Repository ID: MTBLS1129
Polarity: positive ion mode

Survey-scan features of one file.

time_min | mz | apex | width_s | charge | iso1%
4.01 | 890.219 | 1.1e4 | 2 | - | -
4.01 | 673.916 | 9.3e3 | 2 | 2 | 77
4.01 | 890.549 | 8.2e3 | 2 | - | -
4.01 | 786.596 | 8.1e3 | 17 | - | -
4.01 | 891.870 | 7.6e3 | 2 | 3 | 97
4.01 | 538.928 | 7.1e3 | 2 | - | -
4.01 | 537.941 | 6.5e3 | 2 | - | -
4.01 | 544.326 | 5.3e3 | 2 | - | -
4.01 | 298.044 | 3.9e4 | 2 | - | -
4.02 | 551.143 | 2.9e4 | 2 | - | -
4.02 | 683.179 | 2.6e4 | 2 | - | -
4.02 | 684.421 | 2.4e4 | 2 | - | -
4.02 | 550.155 | 2.3e4 | 2 | - | -
4.02 | 550.942 | 2.1e4 | 2 | - | -
4.02 | 682.930 | 2.0e4 | 2 | 2 | 96
4.02 | 551.343 | 1.9e4 | 2 | - | -
4.02 | 552.137 | 1.7e4 | 2 | - | -
4.02 | 684.170 | 1.6e4 | 2 | 2 | 107
4.02 | 549.953 | 1.5e4 | 2 | - | -
4.02 | 550.354 | 1.4e4 | 2 | - | -
4.02 | 551.936 | 1.3e4 | 2 | - | -
4.02 | 685.667 | 1.3e4 | 3 | - | -
4.02 | 552.337 | 1.2e4 | 2 | - | -
4.02 | 683.683 | 1.0e4 | 2 | - | -
4.02 | 685.414 | 1.0e4 | 2 | - | -
4.02 | 904.560 | 9.7e3 | 2 | 3 | 147
4.02 | 684.921 | 8.0e3 | 2 | - | -
4.02 | 546.746 | 7.7e3 | 2 | - | -
4.02 | 906.212 | 7.5e3 | 2 | 3 | 121
4.02 | 551.546 | 7.1e3 | 2 | - | -
4.02 | 678.925 | 6.7e3 | 2 | - | -
4.02 | 550.551 | 6.6e3 | 2 | - | -
4.02 | 553.130 | 6.3e3 | 2 | - | -
4.02 | 547.535 | 6.2e3 | 2 | - | -
4.03 | 694.190 | 3.6e4 | 2 | - | -
4.03 | 695.428 | 3.3e4 | 2 | - | -
4.03 | 559.748 | 3.2e4 | 2 | - | -
4.03 | 558.961 | 3.2e4 | 2 | - | -
4.03 | 693.935 | 2.4e4 | 2 | 2 | 108
4.03 | 558.758 | 2.3e4 | 2 | - | -
4.03 | 695.680 | 2.2e4 | 2 | - | -
4.03 | 560.742 | 2.1e4 | 2 | - | -
4.03 | 696.672 | 1.5e4 | 2 | - | -
4.03 | 560.350 | 1.4e4 | 2 | - | -
4.03 | 694.689 | 1.4e4 | 2 | - | -
4.03 | 919.235 | 1.2e4 | 2 | 3 | 157
4.03 | 695.929 | 1.2e4 | 2 | - | -
4.03 | 696.922 | 1.1e4 | 2 | - | -
4.03 | 559.360 | 9.4e3 | 2 | - | -
4.03 | 920.893 | 8.9e3 | 2 | - | -
4.03 | 561.343 | 6.9e3 | 2 | - | -
4.03 | 690.187 | 5.2e3 | 2 | - | -
4.03 | 697.175 | 5.0e3 | 1 | - | -
4.03 | 564.927 | 4.7e3 | 2 | - | -
4.03 | 167.548 | 4.1e3 | 15 | - | -
4.03 | 705.194 | 4.1e4 | 2 | 2 | 42
4.03 | 706.431 | 3.5e4 | 2 | - | -
4.03 | 567.965 | 3.3e4 | 2 | - | -
4.03 | 567.564 | 3.1e4 | 2 | - | -
4.03 | 704.941 | 2.9e4 | 1 | 2 | 109
4.03 | 569.546 | 2.6e4 | 2 | - | -
4.03 | 706.180 | 2.5e4 | 2 | 2 | 108
4.03 | 569.948 | 2.5e4 | 2 | - | -
4.03 | 569.157 | 1.9e4 | 2 | - | -
4.03 | 561.143 | 1.7e4 | 2 | - | -
4.03 | 565.347 | 1.5e4 | 1 | - | -
4.03 | 564.354 | 1.4e4 | 2 | - | -
4.03 | 933.913 | 1.4e4 | 2 | 3 | 161
4.03 | 707.422 | 1.3e4 | 2 | 2 | 100
4.03 | 570.730 | 1.3e4 | 2 | - | -
4.03 | 570.145 | 1.2e4 | 2 | - | -
4.03 | 564.557 | 1.1e4 | 1 | - | -
4.03 | 700.935 | 1.0e4 | 2 | - | -
4.03 | 570.930 | 7.6e3 | 2 | - | -
4.03 | 580.951 | 7.3e3 | 2 | - | -
4.03 | 705.942 | 6.8e3 | 1 | - | -
4.03 | 557.538 | 5.8e3 | 1 | - | -
4.03 | 700.688 | 5.4e3 | 2 | 2 | 101
4.03 | 573.731 | 5.2e3 | 2 | - | -
4.03 | 572.731 | 4.8e3 | 1 | - | -
4.03 | 574.728 | 3.9e3 | 1 | - | -
4.04 | 569.749 | 3.3e4 | 2 | - | -
4.04 | 577.958 | 2.5e4 | 2 | - | -
4.04 | 576.969 | 1.9e4 | 2 | - | -
4.04 | 717.941 | 1.6e4 | 2 | - | -
4.04 | 574.353 | 1.4e4 | 2 | - | -
4.04 | 579.533 | 1.3e4 | 2 | - | -
4.04 | 935.568 | 9.6e3 | 2 | 3 | 163
4.04 | 565.548 | 9.5e3 | 2 | - | -
4.04 | 570.529 | 9.4e3 | 2 | - | -
4.04 | 579.733 | 8.3e3 | 2 | - | -
4.04 | 582.532 | 5.6e3 | 1 | - | -
4.04 | 708.911 | 5.4e3 | 2 | - | -
4.04 | 708.659 | 5.4e3 | 2 | - | -
4.04 | 571.130 | 5.0e3 | 2 | - | -
4.04 | 692.419 | 4.3e3 | 2 | - | -
4.04 | 717.439 | 3.9e4 | 2 | - | -
4.04 | 576.365 | 3.5e4 | 2 | - | -
4.04 | 717.691 | 3.3e4 | 2 | 1 | 59
4.04 | 578.352 | 3.2e4 | 2 | - | -
4.04 | 715.949 | 3.2e4 | 2 | 2 | 115
4.04 | 578.755 | 2.9e4 | 2 | - | -
4.04 | 948.585 | 1.8e4 | 2 | 3 | 150
4.04 | 950.238 | 1.4e4 | 2 | 3 | 144
4.04 | 718.936 | 1.3e4 | 2 | - | -
4.04 | 573.362 | 1.3e4 | 2 | - | -
4.04 | 579.331 | 1.1e4 | 2 | 1 | 49
4.04 | 719.180 | 8.0e3 | 2 | - | -
4.04 | 712.195 | 8.0e3 | 1 | - | -
4.04 | 574.931 | 7.8e3 | 1 | 1 | 49
4.04 | 719.915 | 6.5e3 | 1 | - | -
4.04 | 949.924 | 5.9e3 | 1 | - | -
4.04 | 579.932 | 5.3e3 | 1 | - | -
4.04 | 719.667 | 5.0e3 | 2 | - | -
4.04 | 583.533 | 4.4e3 | 1 | - | -
4.05 | 587.559 | 4.0e4 | 1 | - | -
4.05 | 587.155 | 3.7e4 | 2 | - | -
4.05 | 726.956 | 3.4e4 | 2 | 2 | 130
4.05 | 578.557 | 3.3e4 | 2 | - | -
4.05 | 728.197 | 3.3e4 | 2 | 2 | 108
4.05 | 586.767 | 3.1e4 | 2 | - | -
4.05 | 585.775 | 2.4e4 | 2 | - | -
4.05 | 717.186 | 2.3e4 | 3 | - | -
4.05 | 963.260 | 2.1e4 | 3 | 3 | 160
4.05 | 727.710 | 2.0e4 | 2 | - | -
4.05 | 964.913 | 1.8e4 | 1 | 3 | 132
4.05 | 729.942 | 1.6e4 | 2 | - | -
4.05 | 588.538 | 1.2e4 | 2 | - | -
4.05 | 414.335 | 1.2e4 | 2 | - | -
4.05 | 722.948 | 1.2e4 | 2 | 2 | 63
4.05 | 591.336 | 8.3e3 | 2 | - | -
4.05 | 577.162 | 8.2e3 | 3 | - | -
4.05 | 966.567 | 8.0e3 | 1 | 1 | 64
4.05 | 967.239 | 7.3e3 | 2 | - | -
4.05 | 587.937 | 6.9e3 | 1 | - | -
4.05 | 723.202 | 6.7e3 | 2 | - | -
4.05 | 589.740 | 6.2e3 | 2 | - | -
4.05 | 583.732 | 6.1e3 | 2 | - | -
4.05 | 732.676 | 6.1e3 | 2 | - | -
4.05 | 724.172 | 5.5e3 | 1 | - | -
4.05 | 721.422 | 4.6e3 | 2 | - | -
4.05 | 595.570 | 4.0e4 | 2 | - | -
4.05 | 737.963 | 3.6e4 | 2 | 2 | 124
4.05 | 590.770 | 2.3e4 | 2 | - | -
4.05 | 729.686 | 2.1e4 | 2 | - | -
4.05 | 739.956 | 2.0e4 | 2 | - | -
4.05 | 591.963 | 1.8e4 | 2 | - | -
4.05 | 590.569 | 1.6e4 | 1 | - | -
4.05 | 728.948 | 1.5e4 | 2 | - | -
4.05 | 590.971 | 1.5e4 | 2 | - | -
4.05 | 588.136 | 1.1e4 | 2 | 1 | 56
4.05 | 733.952 | 1.0e4 | 2 | - | -
4.05 | 600.141 | 8.8e3 | 1 | - | -
4.05 | 499.807 | 8.7e3 | 1 | - | -
4.05 | 592.541 | 7.6e3 | 2 | - | -
4.05 | 734.206 | 7.0e3 | 1 | - | -
4.05 | 968.552 | 6.6e3 | 1 | - | -
4.05 | 730.922 | 6.5e3 | 1 | - | -
4.05 | 592.336 | 6.1e3 | 2 | - | -
4.05 | 735.182 | 5.6e3 | 1 | - | -
4.05 | 593.138 | 4.4e3 | 1 | - | -
4.06 | 739.202 | 3.5e4 | 2 | 2 | 113
4.06 | 594.577 | 3.1e4 | 2 | - | -
4.06 | 740.698 | 2.6e4 | 2 | - | -
4.06 | 605.368 | 2.6e4 | 2 | - | -
4.06 | 738.716 | 2.5e4 | 2 | - | -
4.06 | 977.939 | 2.4e4 | 2 | 3 | 158
4.06 | 979.591 | 2.1e4 | 2 | 3 | 130
4.06 | 596.562 | 2.0e4 | 2 | - | -
4.06 | 599.774 | 1.9e4 | 2 | - | -
4.06 | 597.153 | 1.9e4 | 2 | - | -
4.06 | 740.447 | 1.8e4 | 2 | 2 | 109
4.06 | 595.766 | 1.3e4 | 2 | - | -
4.06 | 597.542 | 9.6e3 | 2 | - | -
4.06 | 981.241 | 8.5e3 | 2 | 3 | 137
4.06 | 754.688 | 8.4e3 | 1 | - | -
4.06 | 741.927 | 8.0e3 | 1 | - | -
4.06 | 596.742 | 7.0e3 | 1 | - | -
4.06 | 743.178 | 6.4e3 | 1 | 2 | 76
4.06 | 496.139 | 6.1e3 | 1 | - | -
4.06 | 236.999 | 6.0e3 | 8 | - | -
4.06 | 601.143 | 6.0e3 | 2 | - | -
4.06 | 750.210 | 3.9e4 | 2 | - | -
4.06 | 748.966 | 3.8e4 | 2 | 2 | 133
4.06 | 603.385 | 3.7e4 | 2 | - | -
4.06 | 992.610 | 2.9e4 | 2 | 3 | 159
4.06 | 751.701 | 2.7e4 | 2 | - | -
4.06 | 994.266 | 2.5e4 | 2 | 3 | 130
4.06 | 600.570 | 2.5e4 | 2 | - | -
4.06 | 605.961 | 2.3e4 | 2 | - | -
4.06 | 600.768 | 1.7e4 | 2 | 1 | 56
4.06 | 606.150 | 1.6e4 | 1 | - | -
4.06 | 604.572 | 1.4e4 | 2 | - | -
4.06 | 596.942 | 1.4e4 | 2 | 1 | 48
4.06 | 996.247 | 1.3e4 | 2 | - | -
4.06 | 744.962 | 1.3e4 | 2 | - | -
4.06 | 507.142 | 1.3e4 | 2 | - | -
4.06 | 506.977 | 1.1e4 | 2 | - | -
4.06 | 996.585 | 1.1e4 | 1 | - | -
4.06 | 506.316 | 1.1e4 | 2 | - | -
4.06 | 597.344 | 1.1e4 | 2 | - | -
4.06 | 608.948 | 1.0e4 | 2 | - | -
4.06 | 993.951 | 1.0e4 | 1 | - | -
4.06 | 754.440 | 1.0e4 | 2 | - | -
4.06 | 745.214 | 9.7e3 | 1 | - | -
4.06 | 605.548 | 9.3e3 | 2 | - | -
4.06 | 752.936 | 9.1e3 | 1 | - | -
4.06 | 606.351 | 9.1e3 | 1 | - | -
4.06 | 998.236 | 8.2e3 | 1 | - | -
4.06 | 272.933 | 8.2e3 | 9 | - | -
4.06 | 503.647 | 7.2e3 | 1 | - | -
4.06 | 609.948 | 7.1e3 | 1 | - | -
4.06 | 208.943 | 5.0e3 | 103 | - | -
4.07 | 608.380 | 3.1e4 | 2 | - | -
4.07 | 749.725 | 2.7e4 | 2 | - | -
4.07 | 761.967 | 2.6e4 | 2 | - | -
4.07 | 609.372 | 2.5e4 | 2 | - | -
4.07 | 613.378 | 1.9e4 | 1 | - | -
4.07 | 514.314 | 1.7e4 | 1 | 3 | 113
4.07 | 515.313 | 1.5e4 | 2 | - | -
4.07 | 510.816 | 1.4e4 | 2 | - | -
4.07 | 511.646 | 1.4e4 | 2 | - | -
4.07 | 755.969 | 1.3e4 | 1 | - | -
4.07 | 616.156 | 1.2e4 | 1 | - | -
4.07 | 598.165 | 1.2e4 | 1 | - | -
4.07 | 616.558 | 1.1e4 | 2 | - | -
4.07 | 614.355 | 1.1e4 | 2 | - | -
4.07 | 506.148 | 1.0e4 | 2 | - | -
4.07 | 601.344 | 9.8e3 | 2 | - | -
4.07 | 507.803 | 8.6e3 | 1 | - | -
4.07 | 520.990 | 3.2e4 | 2 | - | -
4.07 | 762.712 | 3.0e4 | 2 | - | -
4.07 | 622.184 | 2.5e4 | 2 | - | -
4.07 | 513.655 | 2.3e4 | 2 | - | -
4.07 | 762.454 | 2.2e4 | 2 | 2 | 103
4.07 | 612.385 | 2.1e4 | 2 | - | -
4.07 | 514.482 | 2.0e4 | 2 | - | -
4.07 | 609.572 | 2.0e4 | 1 | - | -
4.07 | 513.486 | 1.8e4 | 1 | 3 | 90
4.07 | 614.553 | 1.7e4 | 2 | - | -
4.07 | 626.561 | 1.5e4 | 2 | - | -
4.07 | 617.757 | 1.4e4 | 2 | 1 | 54
4.07 | 515.143 | 1.4e4 | 2 | - | -
4.07 | 615.155 | 1.4e4 | 2 | - | -
4.07 | 521.325 | 1.2e4 | 1 | - | -
4.07 | 765.193 | 1.2e4 | 2 | - | -
4.07 | 765.446 | 1.1e4 | 1 | - | -
4.07 | 763.945 | 1.1e4 | 1 | - | -
4.07 | 615.353 | 7.4e3 | 1 | - | -
4.08 | 770.982 | 4.0e4 | 2 | 2 | 141
4.08 | 771.736 | 3.4e4 | 2 | - | -
4.08 | 773.716 | 3.1e4 | 3 | - | -
4.08 | 521.654 | 3.0e4 | 2 | 2 | 47
4.08 | 521.819 | 3.0e4 | 2 | 3 | 48
4.08 | 520.824 | 3.0e4 | 2 | 3 | 93
4.08 | 518.154 | 2.8e4 | 2 | - | -
4.08 | 783.979 | 2.8e4 | 2 | 2 | 94
4.08 | 617.386 | 2.6e4 | 2 | - | -
4.08 | 614.178 | 2.6e4 | 2 | - | -
4.08 | 623.359 | 2.3e4 | 2 | - | -
4.08 | 773.466 | 2.2e4 | 2 | 2 | 103
4.08 | 616.983 | 2.1e4 | 1 | - | -
4.08 | 517.986 | 1.7e4 | 2 | 3 | 81
4.08 | 522.816 | 1.4e4 | 1 | - | -
4.08 | 520.656 | 1.4e4 | 3 | - | -
4.08 | 846.949 | 1.3e4 | 2 | - | -
4.08 | 776.200 | 1.3e4 | 2 | 2 | 73
4.08 | 518.976 | 1.2e4 | 1 | - | -
4.08 | 774.951 | 1.1e4 | 1 | - | -
4.08 | 623.957 | 1.1e4 | 1 | - | -
4.08 | 524.504 | 1.1e4 | 1 | - | -
4.08 | 625.558 | 1.0e4 | 1 | - | -
4.08 | 618.956 | 1.0e4 | 2 | - | -
4.08 | 520.005 | 9.8e3 | 2 | 2 | 87
4.08 | 781.988 | 4.0e4 | 2 | 2 | 136
4.08 | 625.991 | 3.8e4 | 1 | - | -
4.08 | 782.738 | 3.4e4 | 2 | - | -
4.08 | 528.989 | 3.2e4 | 2 | 3 | 108
4.08 | 784.715 | 2.8e4 | 2 | - | -
4.08 | 529.984 | 2.7e4 | 2 | - | -
4.08 | 629.997 | 2.6e4 | 2 | - | -
4.08 | 527.508 | 2.5e4 | 2 | 2 | 55
4.08 | 525.491 | 2.4e4 | 1 | - | -
4.08 | 522.648 | 2.2e4 | 2 | - | -
4.08 | 618.174 | 2.2e4 | 2 | - | -
4.08 | 525.326 | 2.1e4 | 2 | 3 | 116
4.08 | 630.987 | 2.0e4 | 1 | - | -
4.08 | 529.817 | 2.0e4 | 2 | 3 | 116
4.08 | 635.567 | 1.8e4 | 2 | - | -
4.08 | 526.151 | 1.8e4 | 1 | - | -
4.08 | 635.366 | 1.7e4 | 2 | - | -
4.08 | 623.759 | 1.6e4 | 2 | - | -
4.08 | 787.460 | 1.5e4 | 2 | - | -
4.08 | 776.451 | 1.3e4 | 1 | - | -
4.08 | 632.764 | 1.1e4 | 1 | - | -
4.08 | 631.961 | 1.0e4 | 1 | - | -
4.08 | 847.117 | 9.4e3 | 2 | - | -
4.09 | 535.011 | 3.4e4 | 2 | - | -
4.09 | 640.591 | 3.4e4 | 2 | - | -
4.09 | 794.985 | 3.3e4 | 2 | - | -
4.09 | 532.662 | 3.1e4 | 2 | 3 | 91
4.09 | 536.001 | 3.0e4 | 2 | - | -
4.09 | 536.827 | 2.6e4 | 1 | 2 | 106
4.09 | 639.794 | 2.5e4 | 2 | - | -
4.09 | 795.977 | 2.5e4 | 2 | - | -
4.09 | 640.972 | 2.2e4 | 2 | - | -
4.09 | 632.363 | 2.2e4 | 2 | 1 | 59
4.09 | 635.989 | 2.2e4 | 1 | - | -
4.09 | 535.173 | 2.1e4 | 2 | - | -
4.09 | 632.162 | 2.0e4 | 2 | 1 | 56
4.09 | 526.318 | 2.0e4 | 2 | - | -
4.09 | 798.462 | 1.9e4 | 2 | - | -
4.09 | 632.564 | 1.9e4 | 2 | - | -
4.09 | 641.369 | 1.8e4 | 2 | - | -
4.09 | 533.487 | 1.4e4 | 2 | - | -
4.09 | 788.980 | 1.2e4 | 2 | - | -
4.09 | 796.229 | 1.2e4 | 1 | - | -
4.09 | 644.170 | 1.2e4 | 2 | - | -
4.09 | 787.207 | 1.2e4 | 2 | - | -
4.09 | 794.233 | 4.1e4 | 2 | 2 | 130
4.09 | 795.725 | 3.3e4 | 2 | - | -
4.09 | 643.801 | 2.8e4 | 2 | - | -
4.09 | 532.833 | 2.8e4 | 2 | 3 | 68
4.09 | 533.656 | 2.7e4 | 2 | - | -
4.09 | 638.802 | 2.6e4 | 2 | - | -
4.09 | 649.977 | 2.5e4 | 2 | - | -
4.09 | 537.492 | 2.4e4 | 2 | - | -
4.09 | 539.515 | 2.3e4 | 2 | - | -
4.09 | 533.829 | 1.6e4 | 1 | - | -
4.09 | 645.370 | 1.4e4 | 1 | - | -
4.09 | 652.978 | 1.3e4 | 1 | - | -
4.10 | 544.661 | 4.2e4 | 2 | 1 | 39
4.10 | 547.501 | 3.6e4 | 2 | - | -
4.10 | 551.506 | 3.4e4 | 2 | - | -
4.10 | 643.604 | 3.3e4 | 2 | - | -
4.10 | 653.398 | 3.2e4 | 2 | - | -
4.10 | 644.595 | 3.1e4 | 1 | - | -
4.10 | 542.018 | 3.0e4 | 2 | 2 | 103
4.10 | 541.161 | 3.0e4 | 2 | - | -
4.10 | 653.600 | 2.8e4 | 2 | - | -
4.10 | 551.665 | 2.7e4 | 2 | 3 | 128
4.10 | 539.998 | 2.7e4 | 2 | 3 | 88
4.10 | 809.469 | 2.6e4 | 2 | - | -
4.10 | 647.608 | 2.5e4 | 2 | - | -
4.10 | 806.482 | 2.5e4 | 1 | 2 | 139
4.10 | 657.404 | 2.4e4 | 2 | - | -
4.10 | 540.991 | 2.4e4 | 2 | - | -
4.10 | 658.981 | 2.3e4 | 2 | - | -
4.10 | 650.175 | 1.8e4 | 2 | - | -
4.10 | 651.976 | 1.7e4 | 2 | - | -
4.10 | 650.377 | 1.6e4 | 1 | - | -
4.10 | 545.311 | 1.3e4 | 1 | - | -
4.10 | 552.315 | 1.3e4 | 1 | - | -
4.10 | 652.408 | 4.2e4 | 2 | - | -
4.10 | 547.335 | 4.1e4 | 2 | - | -
4.10 | 815.006 | 3.9e4 | 2 | 2 | 157
4.10 | 804.752 | 3.8e4 | 2 | - | -
4.10 | 554.840 | 3.7e4 | 2 | 3 | 76
4.10 | 658.783 | 2.9e4 | 2 | - | -
4.10 | 652.606 | 2.9e4 | 1 | - | -
4.10 | 817.486 | 2.7e4 | 2 | 2 | 106
4.10 | 548.333 | 2.6e4 | 1 | - | -
4.10 | 549.350 | 2.6e4 | 2 | 2 | 70
4.10 | 806.730 | 2.6e4 | 2 | 2 | 63
4.10 | 658.582 | 2.5e4 | 2 | - | -
4.10 | 660.984 | 2.4e4 | 2 | - | -
4.10 | 656.413 | 2.2e4 | 2 | - | -
4.10 | 665.213 | 2.2e4 | 2 | - | -
4.10 | 660.784 | 2.0e4 | 2 | - | -
4.10 | 546.520 | 1.9e4 | 1 | 2 | 102
4.10 | 666.211 | 1.9e4 | 1 | - | -
4.10 | 553.170 | 1.7e4 | 2 | - | -
4.10 | 658.383 | 1.6e4 | 1 | - | -
4.10 | 549.160 | 1.5e4 | 1 | - | -
4.10 | 552.665 | 1.5e4 | 1 | - | -
4.10 | 563.323 | 1.2e4 | 1 | - | -
4.11 | 559.337 | 4.0e4 | 2 | 3 | 63
4.11 | 826.014 | 3.8e4 | 2 | - | -
4.11 | 554.022 | 3.7e4 | 2 | 2 | 38
4.11 | 554.673 | 3.7e4 | 2 | 2 | 75
4.11 | 828.745 | 3.7e4 | 2 | - | -
4.11 | 558.178 | 3.6e4 | 2 | - | -
4.11 | 555.669 | 3.6e4 | 2 | - | -
4.11 | 667.588 | 3.4e4 | 2 | - | -
4.11 | 828.004 | 3.3e4 | 2 | 2 | 79
4.11 | 661.415 | 3.0e4 | 1 | - | -
4.11 | 561.180 | 2.9e4 | 2 | - | -
4.11 | 667.789 | 2.8e4 | 2 | - | -
4.11 | 667.386 | 2.6e4 | 2 | - | -
4.11 | 671.006 | 2.6e4 | 2 | - | -
4.11 | 548.165 | 2.4e4 | 2 | - | -
4.11 | 662.404 | 2.3e4 | 2 | - | -
4.11 | 831.481 | 2.3e4 | 1 | - | -
4.11 | 669.789 | 2.2e4 | 2 | - | -
4.11 | 669.588 | 2.2e4 | 2 | - | -
4.11 | 831.226 | 2.0e4 | 1 | - | -
4.11 | 542.667 | 1.9e4 | 2 | - | -
4.11 | 675.015 | 1.9e4 | 2 | - | -
4.11 | 670.790 | 1.9e4 | 2 | - | -
4.11 | 830.233 | 1.7e4 | 2 | - | -
